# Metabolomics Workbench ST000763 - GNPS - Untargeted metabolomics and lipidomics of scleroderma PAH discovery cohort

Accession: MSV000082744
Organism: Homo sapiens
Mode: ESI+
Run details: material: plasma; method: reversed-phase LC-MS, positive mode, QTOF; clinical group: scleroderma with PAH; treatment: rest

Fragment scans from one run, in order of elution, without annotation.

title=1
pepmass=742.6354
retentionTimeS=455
# m/z | Abundance
83.088 | 1
100.114 | 22
184.075 | 4
337.271 | 2
406.320 | 1
579.545 | 2
601.511 | 1
601.551 | 1
689.513 | 1
742.631 | 100

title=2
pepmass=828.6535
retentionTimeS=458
# m/z | Abundance
184.073 | 11
282.277 | 2
630.629 | 2
648.626 | 24
666.641 | 46
768.520 | 8
770.594 | 3
785.538 | 2
810.686 | 3
828.645 | 100

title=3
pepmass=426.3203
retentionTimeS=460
# m/z | Abundance
83.081 | 2
86.100 | 1
100.114 | 5
136.932 | 2
162.945 | 16
222.011 | 2
264.272 | 7
404.324 | 2
417.319 | 13
426.320 | 100

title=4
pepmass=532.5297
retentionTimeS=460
# m/z | Abundance
89.062 | 6
115.022 | 4
143.016 | 23
151.096 | 31
277.217 | 4
329.222 | 36
333.299 | 15
515.360 | 7
515.417 | 86
532.531 | 100

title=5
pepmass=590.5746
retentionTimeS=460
# m/z | Abundance
89.062 | 2
133.084 | 5
151.098 | 3
177.115 | 2
195.121 | 23
391.344 | 3
590.574 | 100

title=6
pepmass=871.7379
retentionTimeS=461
# m/z | Abundance
184.073 | 17
813.685 | 100
871.735 | 14

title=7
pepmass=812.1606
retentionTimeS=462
# m/z | Abundance
184.074 | 75
750.575 | 23
751.578 | 19
752.583 | 19
776.595 | 23
787.668 | 70
788.677 | 68
809.654 | 100
810.654 | 94
812.161 | 70

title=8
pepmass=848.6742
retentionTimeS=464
# m/z | Abundance
184.073 | 100
789.573 | 4
790.633 | 89

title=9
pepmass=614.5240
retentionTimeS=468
# m/z | Abundance
83.084 | 2
100.113 | 26
281.016 | 6
295.029 | 2
551.304 | 1
563.347 | 6
579.371 | 4
597.378 | 2
597.459 | 3
614.520 | 100

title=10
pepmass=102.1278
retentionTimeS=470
# m/z | Abundance
58.068 | 16
60.048 | 66
60.085 | 17
72.083 | 2
74.099 | 9
102.130 | 100

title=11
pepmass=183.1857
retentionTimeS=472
# m/z | Abundance
55.058 | 3
83.087 | 4
99.057 | 5
101.107 | 3
141.108 | 8
183.185 | 100

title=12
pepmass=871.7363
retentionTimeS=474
# m/z | Abundance
184.075 | 17
811.667 | 2
812.551 | 2
813.681 | 100
871.735 | 15

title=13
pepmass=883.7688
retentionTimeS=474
# m/z | Abundance
586.591 | 5
604.601 | 20
622.615 | 5
764.596 | 5
766.652 | 46
784.602 | 5
784.663 | 20
823.664 | 100
825.654 | 32
883.767 | 26

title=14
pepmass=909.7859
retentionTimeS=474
# m/z | Abundance
184.073 | 9
630.619 | 12
792.666 | 23
810.656 | 7
810.684 | 18
824.660 | 16
847.641 | 5
850.664 | 9
851.670 | 100
909.775 | 6

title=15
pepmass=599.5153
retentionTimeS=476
# m/z | Abundance
59.064 | 26
599.512 | 100

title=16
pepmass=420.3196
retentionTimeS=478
# m/z | Abundance
162.949 | 21
222.021 | 13
297.011 | 25
312.999 | 15
325.036 | 69
355.089 | 53
385.129 | 13
402.159 | 14
411.320 | 44
420.319 | 100

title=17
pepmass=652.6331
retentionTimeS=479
# m/z | Abundance
59.064 | 16
337.276 | 13
339.297 | 5
355.286 | 25
355.322 | 6
379.286 | 26
435.337 | 6
575.508 | 13
617.543 | 5
652.635 | 100

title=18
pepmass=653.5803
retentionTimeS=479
# m/z | Abundance
59.063 | 32
236.243 | 14
356.285 | 13
356.311 | 18
380.277 | 21
436.352 | 18
577.576 | 11
618.552 | 29
635.620 | 18
653.577 | 100

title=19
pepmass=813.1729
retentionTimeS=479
# m/z | Abundance
184.074 | 100
632.613 | 19
650.633 | 24
764.593 | 25
765.591 | 23
794.666 | 29
801.668 | 32
801.691 | 42
802.684 | 91
813.173 | 41

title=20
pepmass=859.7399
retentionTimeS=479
# m/z | Abundance
184.073 | 22
760.581 | 2
764.588 | 3
801.685 | 100
823.663 | 3

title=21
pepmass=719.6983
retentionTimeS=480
# m/z | Abundance
236.236 | 8
262.252 | 19
264.268 | 3
280.263 | 3
321.210 | 33
584.569 | 11
602.588 | 100
620.598 | 27
659.486 | 37
719.703 | 17

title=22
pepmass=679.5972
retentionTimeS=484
# m/z | Abundance
59.063 | 23
379.283 | 2
380.287 | 3
381.299 | 2
382.302 | 3
580.590 | 1
602.518 | 3
602.580 | 1
603.591 | 1
679.592 | 100

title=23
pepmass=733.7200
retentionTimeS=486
# m/z | Abundance
88.113 | 16
184.070 | 17
313.270 | 20
314.277 | 17
592.578 | 9
616.600 | 22
628.599 | 61
634.622 | 14
646.630 | 26
733.713 | 100

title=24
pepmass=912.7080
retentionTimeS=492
# m/z | Abundance
779.601 | 20
813.582 | 15
837.710 | 21
838.681 | 100
852.621 | 21
854.663 | 23
854.686 | 92
854.729 | 16
882.143 | 16
895.672 | 71

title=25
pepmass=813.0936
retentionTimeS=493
# m/z | Abundance
184.074 | 61
185.079 | 3
278.286 | 43
632.630 | 9
787.659 | 41
794.675 | 100
794.704 | 14

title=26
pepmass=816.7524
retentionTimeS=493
# m/z | Abundance
125.000 | 5
184.073 | 100
185.076 | 34
798.694 | 16
814.094 | 7

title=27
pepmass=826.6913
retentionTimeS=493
# m/z | Abundance
184.074 | 29
654.616 | 12
778.607 | 29
815.699 | 100
816.696 | 2

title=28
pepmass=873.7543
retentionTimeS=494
# m/z | Abundance
184.073 | 17
815.699 | 100
873.747 | 16

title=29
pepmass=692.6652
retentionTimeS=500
# m/z | Abundance
59.064 | 9
280.260 | 4
298.275 | 3
401.332 | 2
593.601 | 11
616.604 | 4
657.564 | 6
674.634 | 6
674.668 | 7
692.664 | 100

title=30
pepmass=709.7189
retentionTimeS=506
# m/z | Abundance
88.114 | 26
236.237 | 5
264.269 | 8
282.278 | 2
574.602 | 2
586.591 | 6
604.603 | 65
610.612 | 3
622.609 | 20
709.711 | 100

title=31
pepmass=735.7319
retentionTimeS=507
# m/z | Abundance
88.114 | 22
184.070 | 2
264.268 | 12
600.617 | 2
612.609 | 5
618.613 | 3
630.618 | 53
636.634 | 8
648.627 | 21
735.729 | 100

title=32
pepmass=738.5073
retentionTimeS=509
# m/z | Abundance
165.091 | 10
310.144 | 12
369.352 | 3
428.354 | 1
429.378 | 1
580.545 | 1
624.504 | 1
703.557 | 3
738.505 | 100

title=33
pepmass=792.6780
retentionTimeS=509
# m/z | Abundance
184.073 | 5
310.310 | 19
385.275 | 10
493.389 | 26
519.396 | 13
577.535 | 6
603.529 | 20
607.547 | 5
775.563 | 5
792.667 | 100

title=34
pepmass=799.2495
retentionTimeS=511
# m/z | Abundance
59.063 | 11
86.098 | 1
184.078 | 1
670.619 | 4
799.250 | 100

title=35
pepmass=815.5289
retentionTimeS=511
# m/z | Abundance
184.073 | 100
411.327 | 4
439.316 | 7
498.338 | 5
539.410 | 4
611.405 | 8
627.435 | 15
699.441 | 5
764.526 | 8
815.532 | 64

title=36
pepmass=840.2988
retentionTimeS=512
# m/z | Abundance
100.112 | 17
100.123 | 3
184.072 | 7
840.300 | 100

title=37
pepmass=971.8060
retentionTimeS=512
# m/z | Abundance
59.062 | 2
629.433 | 1
846.544 | 3
894.663 | 2
911.578 | 2
911.622 | 2
936.681 | 2
936.716 | 1
954.733 | 3
971.794 | 100

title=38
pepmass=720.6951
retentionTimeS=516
# m/z | Abundance
59.063 | 8
184.073 | 3
369.354 | 4
579.534 | 43
605.569 | 1
618.619 | 1
619.619 | 6
621.628 | 2
633.639 | 1
720.699 | 100

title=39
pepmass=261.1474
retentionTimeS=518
# m/z | Abundance
98.976 | 100
99.978 | 11
140.005 | 25
141.010 | 18
158.998 | 10
159.032 | 23
159.998 | 18
160.035 | 15
201.059 | 30
219.092 | 7

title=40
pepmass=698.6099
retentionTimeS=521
# m/z | Abundance
161.133 | 3
259.239 | 3
367.335 | 3
369.352 | 100
370.353 | 11
371.361 | 6
645.559 | 4
663.569 | 9
681.580 | 5
698.602 | 58

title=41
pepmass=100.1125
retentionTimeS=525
# m/z | Abundance
53.041 | 4
55.058 | 100
83.088 | 75
100.115 | 66

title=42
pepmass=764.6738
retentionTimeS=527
# m/z | Abundance
88.113 | 1
100.113 | 16
102.128 | 2
184.074 | 2
306.284 | 1
579.533 | 37
647.649 | 3
665.566 | 2
665.660 | 5
764.674 | 100

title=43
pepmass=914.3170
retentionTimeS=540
# m/z | Abundance
100.113 | 7
339.290 | 3
597.481 | 6
597.500 | 12
599.500 | 8
600.512 | 4
601.517 | 15
615.501 | 4
879.741 | 100
914.329 | 14

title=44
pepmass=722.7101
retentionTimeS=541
# m/z | Abundance
59.063 | 9
423.346 | 3
425.365 | 4
575.506 | 1
607.563 | 3
622.654 | 2
623.654 | 7
646.644 | 4
704.690 | 3
722.713 | 100

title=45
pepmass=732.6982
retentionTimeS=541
# m/z | Abundance
88.112 | 18
184.073 | 10
337.273 | 5
463.308 | 7
547.347 | 5
645.592 | 4
674.637 | 9
715.553 | 6
715.595 | 8
732.701 | 100

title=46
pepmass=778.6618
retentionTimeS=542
# m/z | Abundance
193.016 | 3
221.048 | 12
237.042 | 3
461.295 | 5
473.331 | 21
713.565 | 3
725.611 | 7
743.616 | 72
761.618 | 7
778.657 | 100

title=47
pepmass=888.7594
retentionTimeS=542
# m/z | Abundance
571.473 | 4
573.485 | 7
575.504 | 12
589.477 | 5
590.491 | 8
591.490 | 6
597.489 | 13
601.515 | 7
853.727 | 100
888.758 | 83

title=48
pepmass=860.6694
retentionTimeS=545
# m/z | Abundance
539.411 | 27
541.424 | 23
547.464 | 26
549.489 | 35
561.449 | 81
563.470 | 25
601.518 | 44
603.531 | 36
615.494 | 52
843.709 | 100

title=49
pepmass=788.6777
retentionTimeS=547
# m/z | Abundance
100.112 | 8
184.073 | 20
185.076 | 2
369.353 | 3
490.395 | 1
491.405 | 1
492.416 | 1
493.411 | 1
770.680 | 2
788.679 | 100

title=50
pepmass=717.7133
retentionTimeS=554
# m/z | Abundance
59.063 | 100
60.059 | 3
60.086 | 8
184.076 | 21
259.202 | 13
347.185 | 6
459.305 | 21
640.612 | 12
640.635 | 25

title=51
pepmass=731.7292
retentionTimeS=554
# m/z | Abundance
74.099 | 21
184.073 | 9
236.236 | 1
264.272 | 1
340.305 | 2
341.268 | 2
370.348 | 4
371.352 | 2
671.596 | 15
731.722 | 100

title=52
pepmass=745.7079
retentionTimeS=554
# m/z | Abundance
88.077 | 20
88.113 | 11
184.071 | 1
646.593 | 3
743.364 | 1
745.710 | 100

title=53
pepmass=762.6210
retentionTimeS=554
# m/z | Abundance
184.074 | 13
463.376 | 41
465.393 | 65
491.409 | 16
517.426 | 7
545.451 | 7
573.487 | 21
601.518 | 48
680.616 | 100
745.619 | 8

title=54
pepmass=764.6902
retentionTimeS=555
# m/z | Abundance
100.114 | 11
369.352 | 3
465.388 | 3
466.395 | 3
467.400 | 3
579.532 | 6
603.528 | 4
682.630 | 6
702.603 | 7
764.686 | 100

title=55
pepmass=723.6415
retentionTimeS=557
# m/z | Abundance
59.064 | 9
88.113 | 26
608.565 | 10
618.655 | 7
636.663 | 51
660.664 | 8
663.455 | 20
664.480 | 6
688.636 | 10
723.637 | 100

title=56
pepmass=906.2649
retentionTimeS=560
# m/z | Abundance
221.084 | 4
281.053 | 4
295.103 | 2
341.017 | 6
355.068 | 13
429.090 | 17
489.049 | 2
503.102 | 2
651.136 | 1
906.258 | 100

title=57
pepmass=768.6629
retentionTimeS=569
# m/z | Abundance
184.073 | 37
191.107 | 12
579.533 | 14
580.439 | 14
627.533 | 17
652.459 | 12
750.726 | 12
751.621 | 22
751.650 | 16
768.662 | 100

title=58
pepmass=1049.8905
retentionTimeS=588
# m/z | Abundance
184.074 | 10
586.579 | 1
587.597 | 1
623.502 | 1
793.692 | 1
899.716 | 2
936.572 | 1
996.659 | 1
1031.909 | 20
1049.891 | 100

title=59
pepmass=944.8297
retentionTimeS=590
# m/z | Abundance
293.224 | 4
311.236 | 5
337.273 | 7
597.484 | 9
599.501 | 100
623.500 | 8
625.515 | 10
647.501 | 53
649.519 | 5
927.740 | 30

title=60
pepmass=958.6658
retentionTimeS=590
# m/z | Abundance
599.491 | 2
599.515 | 4
824.687 | 2
873.686 | 31
876.718 | 2
899.679 | 2
900.708 | 40
914.665 | 2
941.768 | 5
958.673 | 100
